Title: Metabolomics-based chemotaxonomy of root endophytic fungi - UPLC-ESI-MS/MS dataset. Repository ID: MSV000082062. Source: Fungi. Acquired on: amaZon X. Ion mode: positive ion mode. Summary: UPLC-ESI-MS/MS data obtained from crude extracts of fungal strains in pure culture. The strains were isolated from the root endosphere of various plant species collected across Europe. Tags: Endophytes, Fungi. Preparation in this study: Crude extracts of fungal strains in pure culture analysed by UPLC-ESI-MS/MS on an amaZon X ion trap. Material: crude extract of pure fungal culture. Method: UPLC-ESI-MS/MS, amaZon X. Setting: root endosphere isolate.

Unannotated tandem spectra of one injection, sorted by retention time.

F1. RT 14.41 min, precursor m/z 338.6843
- ABUNDANT: 303.2676 321.3145 322.2725
- LESS ABUNDANT: 109.1012 125.0630 137.1525 149.0955 163.1359 177.1442 191.0781 223.2118 233.2104 268.2239 304.2197
- LOW ABUNDANCE: 108.1030 156.1454 219.2498 226.1102 227.1469 320.3656 322.3791

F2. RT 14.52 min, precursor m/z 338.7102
- ABUNDANT: 303.2981 321.2704
- LESS ABUNDANT: 123.0971 125.0924 128.1068 134.0539 137.1440 149.1220 163.0206 177.1685 179.1487 181.1144 191.1528 192.0419 197.0814 212.1783 222.0668 233.1360 240.2805 247.1901 254.1871 267.1209 268.3138 279.1393 282.2768 319.1748 320.3852 322.2662

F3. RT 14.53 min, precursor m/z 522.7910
- ABUNDANT: 270.3247 298.3261
- LESS ABUNDANT: 255.1358 268.2687 271.2844 299.3458 322.0710 350.1254 373.3147 374.2286 375.2720 392.2380 419.3187 434.2753 461.1649 465.2610 477.3238 482.0632 505.3214 506.2051
- LOW ABUNDANCE: 300.3524 351.2274 366.0868 367.1548 433.3242 443.2667 475.3034 503.2156

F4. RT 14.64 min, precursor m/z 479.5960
- ABUNDANT: 197.0644 462.3011
- LESS ABUNDANT: 198.0583 237.2405 240.0322 241.0368 250.2406 255.1373 307.1506 311.0233 311.9092 341.1677 349.1464 353.3337 365.0879 375.3071 377.3355 419.2149 421.4059 429.3626 433.0298 433.3568 434.2751 435.3068 444.1411 460.2226 461.3621 463.3095

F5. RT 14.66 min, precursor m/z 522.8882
- ABUNDANT: 270.3074 299.3530 505.3480 506.4206
- LESS ABUNDANT: 152.0722 255.0548 268.2711 283.1801 295.1670 296.1969 297.0885 360.3545 365.1849 377.2576 381.2244 406.3841 409.3128 423.2803 433.2589 461.2950 462.1125 465.3015 476.2822 477.4460 481.2398 503.2822 504.3707 518.3252

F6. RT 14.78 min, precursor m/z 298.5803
- ABUNDANT: 252.9933 268.0840 278.2929 279.2537 282.1656
- LESS ABUNDANT: 158.0517 186.9904 239.0479 279.8656 280.1864
- LOW ABUNDANCE: 250.9238

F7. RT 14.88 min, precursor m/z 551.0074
- ABUNDANT: 298.3438 535.3071
- LESS ABUNDANT: 377.2496 378.3607 533.1753
- LOW ABUNDANCE: 295.1860 296.2936 393.1793 425.3083 461.4054 465.2612 505.4266 531.3820 534.3063

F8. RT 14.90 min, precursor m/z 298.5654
- ABUNDANT: 113.0558 127.1527 209.1156 222.9597 242.0208 251.0846 254.2731 268.2404 270.3340 281.2717
- LESS ABUNDANT: 219.9873 254.0821 255.2079

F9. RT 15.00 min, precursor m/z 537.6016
- ABUNDANT: 255.1209
- LESS ABUNDANT: 197.0596 213.0757 256.1409 497.2396
- LOW ABUNDANCE: 198.0750 491.3487

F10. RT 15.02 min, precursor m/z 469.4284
- ABUNDANT: 451.2895 467.1845
- LESS ABUNDANT: 159.1121 163.0566 203.0505 212.9300 215.0325 259.0439 266.1686 283.1650 285.2927 333.2547 355.0126 370.1771 387.2157 409.1841 409.4122 422.2641 423.2295 424.3109 424.4947 428.2033 433.2600 449.2518 450.2321 452.3559
- LOW ABUNDANCE: 322.0571 425.3133

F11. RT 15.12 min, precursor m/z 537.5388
- ABUNDANT: 255.0785 401.3298
- LESS ABUNDANT: 197.1135 226.9312 256.0669 256.2821 287.0909 331.3045 369.7154 402.2745 409.2263 419.2076 423.0653 425.1844 451.1279 471.3254 477.4062 479.2702 481.3000 490.0801 491.2241 492.3811 492.9781 493.3257 494.9451 497.2721 520.2765 521.2020

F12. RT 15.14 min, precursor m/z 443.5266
- ABUNDANT: 189.0226 190.9865 199.0863 226.8040 261.1498 298.9596 311.2191 360.0508 383.1793 385.2972 396.2047 397.1538 399.2339 399.3739 400.9282 403.0874 411.1167 424.3173 425.3024 426.2729 427.2645
- LESS ABUNDANT: 316.1221 324.2408 325.1686 357.0814 359.2484 374.0526 401.2890

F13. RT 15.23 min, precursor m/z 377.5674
- ABUNDANT: 251.1272 253.1794 293.1625 294.1820 307.2224
- LESS ABUNDANT: 155.1026 157.0931 183.0862 185.1366 195.1048 199.1266 209.1188 211.1327 213.1748 223.1444 225.1166 227.1524 237.1374 241.1733 252.1245 254.1762 265.1031 269.2296 279.1367 283.2303 284.1663 297.2033 308.2576

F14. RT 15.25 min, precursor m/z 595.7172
- ABUNDANT: 255.1038 313.1558
- LESS ABUNDANT: 256.1281 271.1061 314.1433
- LOW ABUNDANCE: 213.1616 315.1522 577.1524

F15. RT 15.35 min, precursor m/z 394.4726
- ABUNDANT: 134.1002 322.2428 323.2441
- LESS ABUNDANT: 135.1120 282.2009 324.2037
- LOW ABUNDANCE: 252.1737

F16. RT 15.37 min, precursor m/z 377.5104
- ABUNDANT: 251.1415 253.1627 293.1914 294.1915 307.1803
- LESS ABUNDANT: 155.1133 183.1072 185.1430 197.1054 199.1202 209.1312 211.1402 213.1393 223.1543 225.1324 227.1225 237.1682 252.1484 269.2485 279.1840 283.2084 297.2238 335.2286
- LOW ABUNDANCE: 157.1286 265.1759 281.2127 295.2018 308.2023

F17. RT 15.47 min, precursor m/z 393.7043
- ABUNDANT: 267.1330 268.1251 269.1489
- LESS ABUNDANT: 199.1336 211.1247 251.1150 253.1398 270.1466 309.1774 335.2507
- LOW ABUNDANCE: 171.1282 265.1027 283.2086 297.2502 375.2652

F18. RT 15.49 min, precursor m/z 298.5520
- ABUNDANT: 213.1153 227.0574 227.2435 268.2533

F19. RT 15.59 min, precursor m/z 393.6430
- ABUNDANT: 267.1743 268.1517 269.1620 335.2505
- LESS ABUNDANT: 134.1527 199.1261 211.0742 251.1624 270.1804 291.1134 309.1670
- LOW ABUNDANCE: 171.1232 213.1712 225.1388 227.1351 249.1340 253.1009 265.1839 283.2004 323.2271 336.1977 375.3238

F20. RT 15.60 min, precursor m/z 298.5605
- ABUNDANT: 118.9834 185.1338 221.0843 253.0463 255.2404 269.3325 280.1778
- LESS ABUNDANT: 213.1762 254.9162

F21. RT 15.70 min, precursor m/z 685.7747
- ABUNDANT: 197.1782 331.1471 371.1802 386.9907 389.2092 391.3047 428.9576 429.3376 510.3345 520.0228 527.4905 551.3005 598.2417 599.1841 599.5591 612.3033 613.3881 616.4825 637.0889 637.4932 639.3845 668.4736 670.8049 683.3656
- LESS ABUNDANT: 299.0807 447.7426 611.2748 645.0851

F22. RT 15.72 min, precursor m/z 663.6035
- ABUNDANT: 495.2333 551.2754 552.2633 607.2933 608.2806
- LESS ABUNDANT: 496.2565
- LOW ABUNDANCE: 497.3225 553.2268 606.7477

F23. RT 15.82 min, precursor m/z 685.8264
- ABUNDANT: 371.2426 429.2849
- LESS ABUNDANT: 329.1783 372.2529 387.1853 429.9358 430.2370 431.3123 465.1797 516.7261 540.2100 599.2985 611.2170 612.2432 617.3313 617.5158 625.3502 666.3110 683.4570
- LOW ABUNDANCE: 256.0232 430.3215 433.3656 441.3343 613.2961 639.0871 643.3950 668.1802 683.2411

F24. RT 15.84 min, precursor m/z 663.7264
- ABUNDANT: 495.2299 551.2928 552.2991 607.3118 608.2501
- LESS ABUNDANT: 496.3136 543.3384
- LOW ABUNDANCE: 553.3213 661.4376

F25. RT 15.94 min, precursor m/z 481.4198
- ABUNDANT: 355.1783 356.1765
- LESS ABUNDANT: 325.1935
- LOW ABUNDANCE: 453.2840

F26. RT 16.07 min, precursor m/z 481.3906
- ABUNDANT: 283.1373 325.1815 355.1823 356.1522 465.3404
- LESS ABUNDANT: 226.2004 226.9561 399.1980 435.2339 437.4293 462.2350 463.2934 464.2516
- LOW ABUNDANCE: 239.0724 254.2103 299.0965 311.8878 323.1027 337.0550 363.1725 406.2747 419.2903 421.3875 444.2254 445.1067 479.1867

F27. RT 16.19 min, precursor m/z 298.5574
- ABUNDANT: 100.0245 192.1780 216.0845 238.0220 251.0133 251.1702 268.2402 270.2106 278.1716 281.1154 284.8031
- LESS ABUNDANT: 130.1424

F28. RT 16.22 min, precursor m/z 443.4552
- ABUNDANT: 233.2289 247.2126 261.1052 262.0888 275.7040 284.1650 302.2412 311.2758 315.1922 319.1667 323.2218 333.1464 341.7724 357.0566 381.2173 383.2180 385.2697 397.1283 399.1800 400.2206 415.3249 424.1263 424.3491 425.2157 426.1712 427.2084 441.2817
- LESS ABUNDANT: 126.9127

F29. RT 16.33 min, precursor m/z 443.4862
- ABUNDANT: 145.9288 257.1725 261.1073 262.0533 271.0718 275.8720 283.1782 292.2297 301.1641 306.8236 309.3669 311.2886 316.1259 357.0255 358.0832 363.2407 367.3892 371.2661 373.2498 385.2438 398.1831 399.0260 399.2408 409.3094 414.3484 425.3670 427.3571 441.3136

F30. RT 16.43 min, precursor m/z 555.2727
- ABUNDANT: 313.2330 461.3165 509.4114 519.3837 536.2786 537.2778 553.3674
- LESS ABUNDANT: 221.0044 283.2784 311.2746 327.1564 367.2761 371.2117 415.2682 467.1154 469.2153 471.2436 493.2754 495.3200 511.2473 512.2352 517.3727 520.2972 520.4745 535.3610 538.4091 539.2366 539.4747

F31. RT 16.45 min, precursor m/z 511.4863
- ABUNDANT: 213.0444 227.0105 256.2878 257.0470 283.1420 301.2092 327.1555 423.1756 443.2696 447.3580 464.2203 465.2691 466.2087 467.2244 492.3288 493.2950 494.4167 495.2186 495.4737 503.3147
- LESS ABUNDANT: 328.1071 343.0365 383.2873 384.1710 429.3566 496.3928 507.3481 509.1798

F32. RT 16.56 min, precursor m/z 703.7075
- ABUNDANT: 419.1725 569.3307 570.3400
- LESS ABUNDANT: 257.0511 263.0366 285.0557 420.2399 421.1704 477.1469 517.2981 641.1469 685.4974 701.4021
- LOW ABUNDANCE: 391.0847 393.3032 457.0849 504.2764 563.5799 568.6783 604.3967 617.6787 655.2851 681.3030 683.2669 683.4595 685.3033 698.5220

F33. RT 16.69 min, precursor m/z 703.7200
- ABUNDANT: 232.1225 263.0949 337.1776 404.2100 419.0872 450.2075 477.2083 503.1814 531.2020 551.2719 551.7758 555.2283 569.3489 570.3007 575.4128 577.2959 585.3754 636.5596 637.9952 643.4225 644.4119 655.6368 657.0519 667.1893 683.4595 685.3660 695.2719 701.5739

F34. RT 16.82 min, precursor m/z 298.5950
- ABUNDANT: 237.9906 269.2094
- LESS ABUNDANT: 147.0203 241.1136

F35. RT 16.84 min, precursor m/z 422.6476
- ABUNDANT: 336.2564 337.2654
- LESS ABUNDANT: 134.1084 148.1212 321.1135 322.2553 338.2637 350.2878 351.2733 377.2076
- LOW ABUNDANCE: 195.0265 296.2585

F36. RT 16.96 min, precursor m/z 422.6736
- ABUNDANT: 336.2463 337.2702
- LESS ABUNDANT: 134.1057 148.1102 321.1360 322.2301 350.2302 351.2175 377.1986
- LOW ABUNDANCE: 162.1176 195.1853 352.2396 352.7134 379.2319

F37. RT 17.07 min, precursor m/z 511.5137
- ABUNDANT: 283.1659 284.1418 327.1470 465.3155 466.3138 468.4937 469.2354 493.3223 495.3111
- LESS ABUNDANT: 160.9906 227.1376 256.2794 269.2297 287.0359 301.0289 328.1892 342.0170 372.0011 443.2863 444.9379 451.2409 455.1600 465.9032 467.2710 492.2718 494.3205 495.0461 496.2665

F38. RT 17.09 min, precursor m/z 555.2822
- ABUNDANT: 283.2274 297.1328 313.0889 327.1882 371.1815 377.2948 427.2147 509.2635 511.2147 535.4840 536.4098 537.3935 538.3605 539.2418 551.2161 553.1805
- LESS ABUNDANT: 301.2233 311.2079 426.0664 440.4218 465.1638 471.1541 473.3658 485.3778 487.1414 497.2836 510.3030 539.4496

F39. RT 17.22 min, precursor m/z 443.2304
- ABUNDANT: 161.1081 254.1688 261.0853 274.9662 278.9036 283.2108 306.8186 311.3102 315.0818 357.0975 367.3468 368.1992 371.1772 374.9681 382.4711 383.3309 385.2310 396.8963 399.2106 414.2380 423.3343 424.4048 425.1019 427.2332 441.3841
- LESS ABUNDANT: 159.1315 270.9633 285.2034

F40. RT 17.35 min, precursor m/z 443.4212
- ABUNDANT: 128.1664 261.1477 273.0649 274.9703 275.8917 283.2955 295.0107 306.8265 311.2547 315.0746 357.0944 359.1877 367.3230 374.7417 375.8640 378.0221 382.3401 383.2884 385.2677 386.2031 387.1009 397.1452 399.0847 424.2979 425.1497 426.1657 441.2678
- LESS ABUNDANT: 217.1491

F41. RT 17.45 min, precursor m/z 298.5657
- ABUNDANT: 182.0830 184.2714 270.1463 279.1779

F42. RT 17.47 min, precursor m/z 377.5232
- ABUNDANT: 251.1476 253.1912 293.2044
- LESS ABUNDANT: 183.0852 195.1181 197.0899 199.1140 211.1076 213.1505 227.2339 237.1205 252.1770 254.1156 265.1669 269.2087 279.2313 283.1779 294.1988 297.2700 307.1701 308.1720 311.1971 335.2057
- LOW ABUNDANCE: 157.1145 171.1079 185.1162 209.0819 223.1264

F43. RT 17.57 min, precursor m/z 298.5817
- ABUNDANT: 161.0525 178.0218 227.2094 252.8031 268.3064 278.9280 282.2927
- LESS ABUNDANT: 212.9904 269.1780
- LOW ABUNDANCE: 158.0794

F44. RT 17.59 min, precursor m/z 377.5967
- ABUNDANT: 251.1707 253.1662 293.2139 297.1663 307.2046
- LESS ABUNDANT: 145.0889 155.1264 183.0896 185.1693 195.0200 197.1651 199.1424 209.0852 213.0991 223.0988 227.1097 237.0936 252.1878 254.1445 269.1400 279.1276 283.2220 294.1545 335.2341
- LOW ABUNDANCE: 143.0701 239.2158 281.1895 284.2044

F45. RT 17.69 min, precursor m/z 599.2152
- ABUNDANT: 555.2573 597.2811 599.2188
- LESS ABUNDANT: 345.0684 371.0035 371.2370 385.3345 415.1965 423.2405 430.6789 455.2564 513.9053 515.3393 517.4835 529.8975 551.2523 552.0775 556.2844 557.2361 564.8008 567.0941 579.1528 580.2440 580.4254 580.8087 581.4386 582.4530 583.2722

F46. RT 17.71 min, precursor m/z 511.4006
- ABUNDANT: 183.0947 227.0413 256.2424 259.0628 283.2413 327.1317 465.2691 466.1424 469.3348 474.9926 491.4477 492.4298 493.1002 493.3102 495.3312
- LESS ABUNDANT: 228.9606 273.0870 284.2240 371.0500 426.3344 466.3230 471.1947 473.5689 479.3494 487.7227 492.1507 493.9905 494.2164

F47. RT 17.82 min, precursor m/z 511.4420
- ABUNDANT: 220.9409 238.9952 273.0253 283.1454 298.3568 316.2131 327.1603 423.0069 427.2630 431.3026 432.1849 433.2614 463.0905 464.0958 465.3417 466.2710 467.1601 469.2254 473.9041 486.9268 488.1591 489.7320 493.3092 494.0269 494.3596 495.0343 495.3507 502.1650

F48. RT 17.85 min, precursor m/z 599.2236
- ABUNDANT: 415.2569 579.3250 580.4565 581.4219
- LESS ABUNDANT: 309.3714 354.3004 371.1851 423.1706 425.3990 448.0635 487.3376 509.2427 516.0826 553.2686 555.2313 556.0865 556.5479 557.3616 575.7678 580.7963 581.7576 582.4095 583.2078 586.6469 589.2942 589.8772 597.0139 597.2551

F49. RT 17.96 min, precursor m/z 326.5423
- ABUNDANT: 128.9905 138.0531 149.1157 155.0842 169.8970 187.1842 225.8657 240.8030 241.2108 298.2863 301.7729 302.2440 303.7094 305.3187 307.0920 315.6807 317.0755

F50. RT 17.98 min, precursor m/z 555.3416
- ABUNDANT: 371.1726 511.1783 513.1920 536.2181 536.4645 536.9023 537.2792 538.5315 539.0450 539.4282
- LESS ABUNDANT: 235.0546 257.0621 283.2015 311.2525 313.3387 349.0843 473.0541 475.1707 509.3383 510.4210 512.8913 530.5900 532.3045 532.9958 535.4990 537.4884 546.9594 553.4622

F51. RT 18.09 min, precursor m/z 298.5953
- ABUNDANT: 135.1469 186.9818 205.1467 211.0579 253.2091 256.9916 261.0846 268.1470 268.3386 274.8525 277.1161 280.0984 281.1468 296.0820
- LESS ABUNDANT: 109.1138 119.0528 170.2093 215.2085 239.0847 243.1151 256.1781 279.1464 296.8655
